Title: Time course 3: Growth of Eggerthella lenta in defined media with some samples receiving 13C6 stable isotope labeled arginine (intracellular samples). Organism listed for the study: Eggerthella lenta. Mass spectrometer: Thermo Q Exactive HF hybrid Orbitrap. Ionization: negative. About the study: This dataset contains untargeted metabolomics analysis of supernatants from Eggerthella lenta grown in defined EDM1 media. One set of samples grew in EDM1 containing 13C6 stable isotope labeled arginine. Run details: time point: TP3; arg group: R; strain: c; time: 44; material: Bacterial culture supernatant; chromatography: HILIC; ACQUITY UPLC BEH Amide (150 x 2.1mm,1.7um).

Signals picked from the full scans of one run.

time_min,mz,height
8.44,197.8900,1.6e4
8.44,219.8455,1.5e4
8.44,226.9093,1.4e4
8.44,472.8343,1.4e4
8.44,245.8951,1.4e4
8.44,170.8709,1.3e4
8.44,209.9192,1.3e4
8.44,221.8426,1.3e4
8.44,215.8687,1.2e4
8.44,196.8772,1.2e4
8.44,338.8597,1.2e4
8.46,132.8679,9.5e4
8.46,134.8651,6.8e4
8.46,207.9187,4.8e4
8.46,102.9569,3.7e4
8.46,196.8947,3.0e4
8.46,153.8686,2.2e4
8.46,264.8821,2.2e4
8.46,112.9637,1.9e4
8.46,275.9062,1.7e4
8.46,100.9353,1.7e4
8.46,240.9111,1.6e4
8.46,259.8164,1.5e4
8.46,229.8744,1.4e4
8.46,254.9267,1.4e4
8.46,146.9727,1.4e4
8.46,137.8918,1.1e4
8.47,255.8223,3.7e4
8.47,146.9343,2.7e4
8.47,189.8580,2.4e4
8.47,168.8363,1.6e4
8.47,116.9318,1.5e4
8.48,317.8305,1.8e4
8.49,325.8624,2.1e4
8.49,309.9692,1.6e4
8.50,213.8799,1.7e5
8.50,164.0388,1.6e5
8.50,214.8799,4.5e4
8.50,232.0262,4.3e4
8.50,187.8611,3.6e4
8.50,146.9232,2.7e4
8.50,170.8333,2.6e4
8.50,265.8510,2.3e4
8.50,162.8391,2.1e4
8.50,178.9033,1.8e4
8.50,300.0139,1.6e4
8.50,216.8767,1.5e4
8.52,96.9697,1.4e5
8.52,215.8768,6.2e4
8.52,140.9861,3.2e4
8.52,192.9002,2.7e4
8.52,90.9866,2.5e4
8.52,164.8975,1.5e4
8.52,115.9159,1.4e4
8.53,213.0494,1.3e5
8.53,230.0395,4.8e4
8.53,281.0369,3.5e4
8.53,244.9867,2.5e4
8.53,290.9923,2.5e4
8.53,284.9797,2.3e4
8.53,127.0513,1.9e4
8.53,203.0206,1.8e4
8.53,358.9800,1.7e4
8.57,302.1011,1.2e4
8.57,257.8567,1.1e4
8.58,248.9220,1.7e5
8.58,186.9339,8.7e4
8.58,243.9531,6.4e4
8.58,157.9312,4.4e4
8.58,272.0867,2.5e4
8.58,142.9679,2.0e4
8.58,267.9530,1.8e4
8.58,195.9285,1.7e4
8.58,212.0199,1.6e4
8.58,360.9746,1.4e4
8.58,380.9384,1.3e4
8.59,89.0245,1.6e5
8.59,203.9603,1.6e5
8.59,299.0473,1.5e5
8.59,188.9416,1.5e5
8.59,130.0509,1.3e5
8.59,111.0200,1.2e5
8.59,262.9977,1.2e5
8.59,159.9707,1.1e5
8.59,245.9634,1.1e5
8.59,367.0337,1.1e5
8.59,114.9341,1.1e5
8.59,217.0638,9.8e4
8.59,141.9602,9.8e4
8.59,290.9690,9.6e4
8.59,161.9940,9.6e4
8.59,240.0103,9.4e4
8.59,376.9902,8.9e4
8.59,223.9943,8.8e4
8.59,298.9741,8.3e4
8.59,211.9895,8.3e4
8.59,350.0062,7.3e4
8.59,72.0091,6.7e4
8.59,436.0273,6.7e4
8.59,185.9474,6.0e4
8.59,242.9690,5.6e4
8.59,341.9996,5.5e4
8.59,203.9368,5.0e4
8.59,105.0324,5.0e4
8.59,297.9663,4.9e4
8.59,368.0401,4.6e4
8.59,142.9439,3.8e4
8.59,135.0299,3.5e4
8.59,249.9421,3.5e4
8.59,312.9987,3.4e4
8.59,362.8757,3.4e4
8.59,202.0124,3.4e4
8.59,247.0339,3.4e4
8.59,325.9930,3.2e4
8.59,246.9617,3.2e4
8.59,411.9828,3.2e4
8.59,116.9051,3.1e4
8.59,175.0184,3.0e4
8.59,143.9520,2.9e4
8.59,291.9818,2.9e4
8.59,300.9715,2.7e4
8.59,249.9658,2.6e4
8.59,438.0284,2.4e4
8.59,504.0152,2.3e4
8.59,198.9581,2.3e4
8.59,137.0356,2.2e4
8.59,258.9792,2.2e4
8.59,259.9945,2.1e4
8.59,435.0215,1.8e4
8.59,264.9977,1.7e4
8.59,366.9615,1.7e4
8.59,247.9900,1.7e4
8.59,84.9387,1.6e4
8.59,63.9926,1.5e4
8.59,494.0592,1.5e4
8.59,114.9493,1.4e4
8.59,117.0212,1.4e4
8.59,212.9895,1.4e4
8.59,160.9708,1.3e4
8.59,179.0561,1.3e4
8.59,165.0192,1.3e4
8.59,147.0298,1.3e4
8.59,200.0232,1.2e4
8.59,327.9935,1.2e4
8.59,246.9274,1.2e4
8.59,85.9994,1.2e4
8.59,138.0197,1.1e4
8.61,312.9511,3.3e4
8.61,163.9911,3.2e4
8.61,330.9848,3.1e4
8.61,100.9152,2.1e4
8.61,324.9866,1.7e4
8.61,84.0091,1.5e4
8.61,128.0097,1.4e4
8.61,290.0369,1.3e4
8.61,98.9544,1.2e4
8.61,201.9339,1.2e4
8.61,270.9428,1.2e4
8.62,104.0164,1.2e5
8.62,231.9995,6.7e4
8.62,390.8707,5.5e4
8.62,193.9313,5.5e4
8.62,221.9029,2.6e4
8.62,282.9458,1.8e4
8.62,329.9772,1.6e4
8.62,378.9911,1.3e4
8.62,204.9321,1.3e4
8.62,398.9723,1.2e4
8.62,154.9283,1.2e4
8.63,249.9223,1.9e4
8.63,311.9409,1.2e4
8.64,307.9976,2.9e4
8.64,317.9532,2.1e4
8.64,220.9504,1.3e4
8.65,205.9605,1.5e4
8.65,375.9853,1.3e4
8.65,274.8911,1.2e4
8.67,177.9032,7.9e4
8.67,316.9094,3.2e4
8.67,271.9478,2.7e4
8.67,229.9012,2.5e4
8.67,335.8915,2.3e4
8.67,131.0462,2.2e4
8.67,136.8631,2.0e4
8.67,339.9353,1.7e4
8.67,189.8582,1.7e4
8.67,394.8910,1.7e4
8.67,294.8310,1.6e4
8.67,267.8481,1.5e4
8.67,264.8822,1.4e4
8.67,178.9031,1.3e4
8.67,115.9159,1.3e4
8.67,275.8800,1.3e4
8.67,367.9070,1.2e4
8.68,129.9758,1.4e5
8.68,132.8679,6.3e4
8.68,197.9632,6.0e4
8.68,258.9160,4.9e4
8.68,134.8650,4.5e4
8.68,214.8799,4.0e4
8.68,207.9186,3.1e4
8.68,180.8997,3.0e4
8.68,180.9731,2.9e4
8.68,326.9035,2.9e4
8.68,116.9522,2.6e4
8.68,184.9159,2.5e4
8.68,102.9569,2.5e4
8.68,170.8333,2.4e4
8.68,121.9440,2.3e4
8.68,257.8194,2.0e4
8.68,147.9630,1.8e4
8.68,162.8391,1.7e4
8.68,153.8686,1.7e4
8.68,265.8510,1.6e4
8.68,168.8363,1.6e4
8.68,160.8421,1.5e4
8.68,260.9163,1.5e4
8.68,316.9476,1.4e4
8.68,232.9450,1.3e4
8.68,216.8770,1.3e4
8.68,219.8456,1.3e4
8.68,234.8723,1.3e4
8.68,85.0044,1.2e4
8.69,213.8799,1.6e5
8.69,215.8769,5.7e4
8.69,161.9137,3.4e4
8.69,255.8223,2.3e4
8.69,115.9250,2.0e4
8.69,146.9716,1.5e4
8.69,256.8465,1.4e4
8.69,317.8304,1.2e4
8.70,214.0334,1.0e5
8.70,231.0235,8.6e4
8.70,245.9709,8.4e4
8.70,236.0153,6.5e4
8.70,102.0561,5.7e4
8.70,315.0811,4.7e4
8.70,266.0048,3.4e4
8.70,168.0277,3.4e4
8.70,286.9739,3.1e4
8.70,285.9638,2.7e4
8.70,199.8511,2.5e4
8.70,183.9707,2.4e4
8.70,231.8636,2.2e4
8.70,273.0707,2.2e4
8.70,201.9814,2.1e4
8.70,304.0027,2.0e4
8.70,315.8337,1.9e4
8.72,61.9973,3.4e4
8.72,313.9584,3.2e4
8.72,91.0004,2.0e4
8.72,235.9419,1.6e4
8.74,343.1237,4.3e4
8.75,231.9996,4.0e4
8.75,135.0298,3.4e4
8.75,189.9403,2.9e4
8.75,225.0618,2.8e4
8.75,321.1417,2.4e4
8.75,187.8889,1.7e4
8.75,85.9466,1.5e4
8.75,258.0806,1.2e4
8.75,187.8944,1.2e4
8.77,212.0134,1.7e5
8.77,89.0245,1.7e5
8.77,129.9363,1.3e5
8.77,578.1999,1.2e5
8.77,175.0856,1.2e5
8.77,449.1094,9.5e4
8.77,230.0239,9.4e4
8.77,568.2443,8.8e4
8.77,294.0476,7.8e4
8.77,157.0619,6.2e4
8.77,231.9968,4.9e4
8.77,180.1086,4.7e4
8.77,87.2966,3.7e4
8.77,132.0797,3.6e4
8.77,87.2982,2.6e4
8.77,355.2045,2.5e4
8.77,387.1403,2.0e4
8.77,469.1435,2.0e4
8.77,466.0998,1.8e4
8.77,775.2775,1.8e4
8.77,173.4433,1.7e4
8.77,501.0808,1.7e4
8.77,174.7372,1.6e4
8.77,175.9303,1.5e4
8.77,128.0623,1.4e4
8.77,292.0245,1.3e4
8.77,179.0561,1.3e4
8.77,116.9970,1.3e4
8.77,238.0814,1.2e4
8.77,231.9534,1.1e4
8.78,210.0652,1.5e5
8.78,118.0510,1.4e5
8.78,288.0815,8.2e4
8.78,212.0633,5.5e4
8.78,314.0064,5.2e4
8.78,231.8665,4.9e4
8.78,115.8982,2.7e4
8.78,359.0276,2.2e4
8.78,136.0993,1.9e4
8.78,213.0134,1.5e4
8.78,441.0784,1.3e4
8.78,96.0091,1.2e4
8.79,259.0661,1.6e5
8.79,130.0509,1.4e5
8.79,111.0200,1.3e5
8.79,257.0111,5.9e4
8.79,439.1538,5.5e4
8.79,186.9340,5.4e4
8.79,231.9940,3.9e4
8.79,147.9269,2.7e4
8.79,456.1442,2.6e4
8.79,491.1257,2.5e4
8.79,517.0968,2.3e4
8.79,494.1073,1.9e4
8.79,188.8877,1.5e4
8.79,156.0125,1.5e4
8.79,429.1251,1.5e4
8.80,516.2051,9.4e4
8.80,320.0188,8.6e4
8.80,232.0471,5.3e4
8.80,439.0810,3.2e4
8.80,234.0442,2.5e4
8.80,214.0486,2.2e4
8.80,171.9106,2.0e4
8.80,90.9995,1.8e4
8.80,122.9755,1.2e4
8.80,326.0369,1.2e4
8.81,310.0635,8.0e4
8.81,377.0860,8.0e4
8.81,388.0063,4.0e4
8.81,143.9156,2.0e4
8.81,159.9392,1.7e4
8.81,327.0539,1.5e4
8.81,455.9941,1.5e4
8.81,194.0823,1.2e4
8.81,584.1931,1.2e4
8.81,300.0349,1.1e4
8.83,116.0717,1.0e5
8.83,113.9262,9.7e4
8.83,163.8974,7.8e4
8.83,273.8913,6.1e4
8.83,160.9355,5.7e4
8.83,299.9192,4.6e4
8.83,91.0066,3.5e4
8.83,231.8702,2.9e4
8.83,378.0508,2.1e4
8.83,285.9087,2.1e4
8.83,172.0228,1.8e4
8.83,239.9033,1.6e4
8.83,233.1548,1.6e4
8.83,178.9032,1.5e4
8.83,189.0129,1.5e4
8.83,274.8911,1.3e4
8.83,229.8744,1.3e4
8.83,206.9059,1.2e4
8.83,204.9322,1.1e4
8.84,223.9087,7.0e4
8.84,172.9580,1.5e4
8.84,212.1335,1.5e4
8.84,325.8625,1.4e4
8.84,237.8713,1.1e4
8.85,91.0194,5.4e4
8.85,115.9243,2.8e4
8.85,91.0070,2.3e4
8.87,275.8798,1.6e4
8.88,455.1025,7.6e4
8.88,161.0456,4.1e4
8.88,341.1092,3.9e4
8.88,192.9002,3.1e4
8.88,379.0827,2.9e4
8.88,335.8913,2.4e4
8.88,441.0343,1.9e4
8.88,146.9686,1.9e4
8.88,523.0897,1.7e4
8.88,98.9069,1.4e4
8.88,378.0895,1.3e4
8.88,238.8702,1.2e4
8.89,113.9263,1.1e5
8.89,177.9032,8.8e4
8.89,459.0452,3.1e4
8.89,265.8510,2.4e4
8.89,294.8311,1.9e4
8.89,316.9094,1.8e4
8.89,159.8869,1.7e4
8.89,224.9086,1.7e4
8.89,101.0244,1.6e4
8.89,267.8481,1.5e4
8.89,212.1307,1.5e4
8.89,226.9093,1.4e4
8.89,219.8456,1.2e4
8.89,509.0218,1.2e4
8.89,62.9854,1.2e4
8.90,91.0083,1.5e4
8.90,197.8523,1.2e4
8.92,136.8632,2.6e4
8.92,101.9809,1.7e4
8.92,172.8304,1.5e4
8.92,170.8709,1.3e4
